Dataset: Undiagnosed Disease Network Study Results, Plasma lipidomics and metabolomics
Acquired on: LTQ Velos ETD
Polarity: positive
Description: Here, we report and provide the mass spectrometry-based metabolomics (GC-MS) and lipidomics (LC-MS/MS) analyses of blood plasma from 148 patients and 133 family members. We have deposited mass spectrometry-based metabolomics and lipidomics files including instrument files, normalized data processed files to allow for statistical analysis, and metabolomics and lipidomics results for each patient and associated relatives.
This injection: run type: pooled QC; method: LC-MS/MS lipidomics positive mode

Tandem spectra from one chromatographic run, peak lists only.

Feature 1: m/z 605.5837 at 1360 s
299.1891 (79%)
300.1695 (4%)
345.2889 (3%)
346.3112 (73%)
569.5858 (5%)
570.5298 (90%)
586.4511 (2%)
588.5153 (100%)

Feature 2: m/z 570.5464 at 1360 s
135.0556 (9%)
149.0767 (7%)
225.1795 (51%)
254.2458 (29%)
271.2389 (12%)
272.2708 (100%)
299.2416 (42%)
328.3112 (15%)
496.5001 (7%)
570.5508 (86%)

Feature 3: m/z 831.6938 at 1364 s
184.0440 (100%)
385.2730 (6%)
386.2843 (5%)
446.3536 (19%)
447.3275 (21%)
575.4424 (3%)
772.5709 (12%)
801.9912 (3%)
813.6877 (49%)
831.6893 (31%)

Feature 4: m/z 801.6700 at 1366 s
184.0141 (100%)
185.0064 (22%)
186.0030 (8%)
414.2761 (1%)
759.4572 (4%)
782.6666 (3%)
783.6518 (22%)

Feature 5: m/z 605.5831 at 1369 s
264.2498 (5%)
265.2481 (6%)
299.1914 (78%)
300.3274 (3%)
345.2893 (5%)
346.2719 (70%)
569.4293 (4%)
570.5294 (84%)
587.5787 (16%)
588.5327 (100%)

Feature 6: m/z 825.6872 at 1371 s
184.0390 (100%)
185.0020 (4%)
642.5446 (3%)
765.5691 (5%)
766.5880 (28%)
796.2622 (1%)
807.6557 (19%)

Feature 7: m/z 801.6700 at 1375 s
184.0486 (100%)
185.0492 (21%)
186.0202 (6%)
782.6821 (8%)
783.7213 (15%)

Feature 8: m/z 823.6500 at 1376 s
146.9819 (7%)
184.0733 (100%)
185.0770 (11%)
618.6093 (2%)
638.5832 (6%)
639.5888 (21%)
640.5918 (76%)
763.5814 (13%)
764.5839 (89%)
823.6555 (25%)

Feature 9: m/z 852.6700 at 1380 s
184.0305 (100%)
184.9810 (23%)
186.0079 (6%)
268.1790 (1%)
565.5746 (2%)
566.4518 (1%)
669.7002 (3%)
792.5978 (10%)
793.6735 (24%)
809.6448 (3%)

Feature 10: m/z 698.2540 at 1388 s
149.0449 (55%)
167.0555 (9%)
207.0322 (13%)
221.0845 (100%)
225.0429 (79%)
239.0950 (39%)
281.0510 (38%)
295.1033 (29%)
299.0616 (37%)
369.1221 (12%)

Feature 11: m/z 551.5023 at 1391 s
123.0761 (13%)
125.0408 (3%)
137.1550 (11%)
151.1194 (6%)
165.1463 (7%)
211.1714 (6%)
221.1756 (11%)
239.1453 (100%)
267.2298 (3%)
551.4952 (100%)

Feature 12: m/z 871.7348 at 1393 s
268.1283 (25%)
269.2723 (4%)
426.3611 (4%)
578.3643 (4%)
688.6122 (7%)
689.6893 (8%)
787.6165 (14%)
794.5828 (3%)
812.5541 (11%)
813.6313 (100%)

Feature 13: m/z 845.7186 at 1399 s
184.1089 (75%)
268.1386 (96%)
269.1597 (27%)
518.0167 (27%)
683.6553 (27%)
761.6655 (100%)
787.7098 (25%)
809.6613 (24%)
827.7989 (30%)
836.3150 (28%)

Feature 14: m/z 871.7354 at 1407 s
268.1687 (26%)
688.5496 (27%)
689.5120 (11%)
787.6775 (16%)
795.6063 (17%)
811.6468 (28%)
812.6456 (46%)
813.5621 (100%)
826.7706 (10%)
853.6553 (17%)

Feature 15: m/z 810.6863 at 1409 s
146.9818 (20%)
184.0732 (39%)
586.5949 (2%)
587.5958 (2%)
604.6016 (2%)
605.6086 (2%)
626.5847 (78%)
627.5882 (100%)
750.5770 (31%)
751.5803 (47%)

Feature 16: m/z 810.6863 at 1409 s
184.0747 (2%)
626.6163 (5%)
627.6283 (4%)
630.6683 (4%)
648.7385 (1%)
669.6717 (2%)
750.6664 (100%)
751.5972 (85%)
792.6575 (13%)

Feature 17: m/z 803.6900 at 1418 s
184.0276 (100%)
185.0571 (23%)
186.0369 (6%)
678.7623 (4%)
679.7498 (5%)
744.6368 (1%)
784.6810 (9%)
785.7071 (22%)

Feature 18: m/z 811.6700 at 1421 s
146.9818 (12%)
184.0733 (31%)
185.0771 (1%)
606.6185 (3%)
626.5831 (2%)
627.5886 (8%)
628.5995 (61%)
751.5797 (9%)
752.5929 (100%)
811.6664 (25%)

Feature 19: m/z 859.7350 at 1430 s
184.0815 (47%)
385.3729 (34%)
386.3270 (21%)
474.5220 (100%)
475.4377 (90%)
800.6646 (18%)
801.7777 (12%)
829.7565 (13%)
841.6994 (70%)
859.7441 (35%)

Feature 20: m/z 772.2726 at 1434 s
149.0448 (50%)
184.0733 (12%)
207.0321 (13%)
221.0844 (100%)
225.0429 (70%)
239.0949 (40%)
281.0510 (36%)
295.1032 (22%)
299.0616 (34%)
355.0696 (10%)

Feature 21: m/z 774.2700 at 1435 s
149.0450 (53%)
184.0734 (100%)
221.0846 (83%)
222.0854 (19%)
223.0812 (22%)
225.0431 (52%)
239.0953 (35%)
281.0511 (27%)
295.1035 (15%)
299.0618 (24%)

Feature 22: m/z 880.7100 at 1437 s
183.9882 (100%)
184.9785 (22%)
186.0190 (7%)
592.4962 (1%)
593.5012 (3%)
594.5291 (2%)
696.6544 (2%)
697.7498 (2%)
820.5463 (3%)
821.5697 (4%)

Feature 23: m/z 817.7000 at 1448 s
184.0648 (100%)
185.0719 (30%)
186.0726 (10%)
671.6686 (16%)
692.7465 (2%)
693.6783 (37%)
758.6751 (2%)
759.7764 (1%)
799.6840 (30%)
817.7083 (12%)

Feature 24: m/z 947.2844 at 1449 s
708.4254 (8%)
837.7852 (9%)
849.7233 (9%)
850.7845 (10%)
862.6263 (8%)
864.8134 (100%)
865.8395 (15%)
887.6060 (8%)
888.6505 (7%)
928.9139 (21%)

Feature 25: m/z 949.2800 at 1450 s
837.7581 (13%)
838.6548 (14%)
863.6586 (100%)
864.7097 (72%)
866.7177 (14%)
867.6896 (6%)
888.7471 (6%)
889.5407 (5%)
890.6377 (7%)
913.7241 (6%)

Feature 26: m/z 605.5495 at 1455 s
247.1873 (17%)
249.1924 (7%)
265.2151 (68%)
267.2004 (25%)
321.2473 (13%)
341.2537 (23%)
531.5634 (9%)
586.5607 (11%)
587.5887 (7%)
605.5439 (100%)

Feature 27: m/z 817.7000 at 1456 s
184.0610 (100%)
185.0554 (29%)
186.0464 (10%)
799.7057 (26%)

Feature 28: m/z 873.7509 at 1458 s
593.3194 (22%)
635.7789 (23%)
790.0814 (54%)
813.8494 (41%)
815.6559 (100%)
828.6442 (21%)
837.4978 (19%)
855.0878 (23%)
856.0507 (44%)
856.7974 (20%)

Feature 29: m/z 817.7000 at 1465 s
184.0944 (100%)
185.0945 (29%)
186.0829 (9%)
799.8335 (27%)

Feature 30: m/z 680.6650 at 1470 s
397.2823 (6%)
409.3893 (11%)
452.9507 (5%)
604.6117 (97%)
606.3715 (6%)
622.5861 (100%)
624.4160 (11%)
644.6865 (11%)
662.7308 (100%)
663.6262 (16%)

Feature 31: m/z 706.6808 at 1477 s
337.2417 (16%)
523.5541 (21%)
579.3649 (20%)
580.4531 (100%)
581.4110 (15%)
609.4225 (19%)
630.6874 (73%)
648.6432 (98%)
688.6774 (47%)
689.6122 (25%)

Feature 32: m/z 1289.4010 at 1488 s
295.8344 (20%)
609.5647 (35%)
1096.9705 (24%)
1103.8436 (32%)
1205.8009 (51%)
1230.1229 (55%)
1231.0182 (26%)
1232.6133 (26%)
1255.1367 (29%)
1272.9087 (100%)

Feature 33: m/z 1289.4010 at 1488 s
569.4398 (34%)
903.6001 (34%)
1025.1284 (64%)
1146.8613 (100%)
1171.7916 (57%)
1173.9917 (53%)
1185.2559 (40%)
1230.2081 (73%)
1235.4830 (63%)
1244.7814 (74%)

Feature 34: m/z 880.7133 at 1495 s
184.0458 (100%)
597.5015 (15%)
598.5271 (9%)
599.6013 (5%)
819.7874 (5%)
820.6392 (44%)
821.6862 (34%)
861.8510 (4%)
862.8303 (6%)
880.7045 (55%)

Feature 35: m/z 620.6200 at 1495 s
250.2528 (16%)
251.2563 (16%)
252.2695 (12%)
253.2720 (12%)
264.2686 (98%)
265.2720 (100%)
266.2810 (17%)
282.2790 (24%)
283.2825 (26%)
602.6215 (12%)

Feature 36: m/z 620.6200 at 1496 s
250.2341 (9%)
251.2344 (8%)
264.2721 (57%)
265.2506 (60%)
266.2768 (19%)
282.2685 (6%)
589.6591 (15%)
590.6354 (11%)
601.6401 (100%)
602.6255 (84%)

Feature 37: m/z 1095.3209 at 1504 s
751.7510 (100%)
788.8188 (37%)
814.7571 (35%)
1011.7333 (29%)
1035.6530 (65%)
1036.9033 (43%)
1038.0419 (75%)
1059.7407 (28%)
1078.2434 (45%)
1078.9967 (37%)

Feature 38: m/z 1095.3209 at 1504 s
430.3624 (40%)
465.4976 (100%)
750.6489 (62%)
785.6526 (48%)
787.6791 (45%)
813.7443 (73%)
814.7230 (35%)
1010.7429 (39%)
1034.7050 (53%)
1035.9055 (86%)

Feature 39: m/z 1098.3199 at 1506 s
403.2819 (20%)
787.6323 (22%)
814.7943 (18%)
917.7886 (18%)
1012.3094 (17%)
1016.6818 (38%)
1038.4551 (55%)
1039.6736 (100%)
1080.0023 (27%)
1081.1343 (22%)

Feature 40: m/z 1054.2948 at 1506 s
149.0448 (66%)
221.0846 (73%)
225.0429 (50%)
239.0948 (31%)
281.0508 (66%)
285.0097 (38%)
299.0616 (65%)
341.0180 (45%)
355.0697 (100%)
359.0284 (49%)

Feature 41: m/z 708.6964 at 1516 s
411.4677 (5%)
549.4160 (4%)
632.6864 (88%)
649.1411 (3%)
650.7330 (100%)
651.6204 (4%)
652.8824 (3%)
689.8789 (4%)
690.7574 (8%)
691.6291 (6%)

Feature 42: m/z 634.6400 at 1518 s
252.2685 (10%)
253.2719 (12%)
264.2686 (75%)
265.2719 (100%)
266.2746 (25%)
282.2789 (18%)
283.2825 (22%)
284.2848 (6%)
368.3884 (8%)
616.6372 (16%)

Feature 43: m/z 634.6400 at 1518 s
264.2304 (32%)
265.2122 (44%)
266.2139 (22%)
282.2240 (4%)
283.2189 (4%)
369.3758 (3%)
603.7171 (3%)
604.6286 (14%)
615.7671 (18%)
616.6096 (100%)

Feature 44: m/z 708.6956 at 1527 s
323.1312 (81%)
341.2473 (100%)
413.3054 (22%)
435.4263 (13%)
438.3399 (48%)
632.6888 (37%)
650.5840 (71%)
673.5858 (28%)
690.6605 (48%)
691.5850 (55%)

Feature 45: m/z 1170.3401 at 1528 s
777.6122 (35%)
778.6312 (67%)
835.8588 (46%)
864.6115 (75%)
1087.1265 (40%)
1113.9015 (59%)
1125.2849 (49%)
1147.7865 (42%)
1153.0859 (100%)
1153.8899 (34%)

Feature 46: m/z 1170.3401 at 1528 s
778.6189 (56%)
793.9032 (63%)
978.7495 (32%)
1012.2878 (60%)
1084.2286 (45%)
1110.1616 (100%)
1112.5244 (65%)
1141.7267 (55%)
1152.4233 (34%)
1153.0549 (50%)

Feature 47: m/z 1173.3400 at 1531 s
794.7643 (41%)
839.8250 (44%)
920.5646 (50%)
948.0302 (30%)
987.5219 (43%)
1039.6890 (28%)
1114.5674 (100%)
1124.6423 (36%)
1154.9365 (40%)
1156.1289 (61%)

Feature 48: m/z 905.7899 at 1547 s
184.0737 (100%)
191.0282 (21%)
426.2313 (20%)
627.4670 (20%)
734.8279 (22%)
764.5980 (26%)
820.6588 (60%)
857.2414 (21%)
869.7102 (24%)
887.6252 (22%)

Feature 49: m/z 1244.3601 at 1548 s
1159.8655 (34%)
1163.6921 (19%)
1177.3848 (20%)
1187.1869 (22%)
1201.4050 (18%)
1208.6400 (21%)
1209.9108 (19%)
1210.7620 (16%)
1227.1851 (100%)
1228.1935 (53%)

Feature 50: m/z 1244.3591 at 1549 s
469.3707 (40%)
895.6235 (76%)
1062.9093 (26%)
1112.8868 (25%)
1161.7888 (59%)
1184.8207 (64%)
1189.1257 (25%)
1207.8901 (27%)
1226.0955 (100%)
1227.0186 (73%)

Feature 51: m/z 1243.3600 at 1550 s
847.8052 (11%)
912.9733 (10%)
966.9798 (9%)
1070.0653 (17%)
1159.0596 (19%)
1169.2834 (15%)
1183.0344 (23%)
1183.8671 (21%)
1224.9840 (100%)
1225.9840 (44%)

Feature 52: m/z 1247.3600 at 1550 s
898.1096 (44%)
904.6266 (41%)
912.6196 (22%)
1102.0508 (29%)
1126.6375 (24%)
1186.6127 (28%)
1188.1853 (43%)
1189.2000 (33%)
1210.2394 (24%)
1229.8367 (100%)

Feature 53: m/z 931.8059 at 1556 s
675.4858 (4%)
846.7232 (55%)
871.7488 (38%)
872.7446 (7%)
873.8337 (29%)
895.6844 (8%)
912.7724 (18%)
913.8062 (17%)
914.8555 (8%)
931.8008 (100%)

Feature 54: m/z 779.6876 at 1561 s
161.1330 (60%)
221.0474 (29%)
229.1198 (41%)
237.0433 (47%)
239.0588 (45%)
501.3940 (78%)
523.3747 (93%)
551.5046 (66%)
573.4851 (100%)
655.6198 (96%)

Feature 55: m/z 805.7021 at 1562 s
523.3715 (13%)
549.3969 (31%)
577.4590 (5%)
599.4942 (100%)
600.6068 (12%)
745.5049 (6%)
786.9649 (6%)
787.6462 (27%)
788.6507 (7%)
805.7026 (48%)

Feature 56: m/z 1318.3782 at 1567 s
967.8999 (66%)
980.1852 (50%)
1115.0460 (59%)
1217.5116 (43%)
1229.0638 (72%)
1267.3130 (64%)
1276.3446 (36%)
1282.9414 (42%)
1300.2788 (56%)
1301.1266 (100%)

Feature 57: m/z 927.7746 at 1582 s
121.1010 (42%)
184.0727 (100%)
622.4839 (52%)
623.4893 (47%)
644.5305 (44%)
646.4770 (57%)
648.5045 (38%)
651.2436 (41%)
769.6042 (68%)
895.7290 (47%)

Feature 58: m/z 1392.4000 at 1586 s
1233.3250 (45%)
1238.2153 (48%)
1280.6188 (48%)
1301.9474 (45%)
1307.5195 (62%)
1327.3423 (43%)
1333.1173 (47%)
1356.1471 (43%)
1375.3550 (100%)
1376.9922 (83%)

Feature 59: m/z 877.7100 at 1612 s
594.5408 (17%)
595.5709 (51%)
596.5604 (100%)
597.5505 (55%)
598.5463 (77%)
599.5237 (18%)
619.5476 (28%)
620.5533 (73%)
621.5544 (33%)
622.5528 (40%)

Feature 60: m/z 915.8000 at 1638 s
611.5195 (100%)
623.9979 (23%)
633.5497 (96%)
634.9818 (32%)
635.7249 (22%)
645.4637 (24%)
647.5902 (88%)
659.5650 (33%)
897.9057 (55%)
898.7337 (32%)
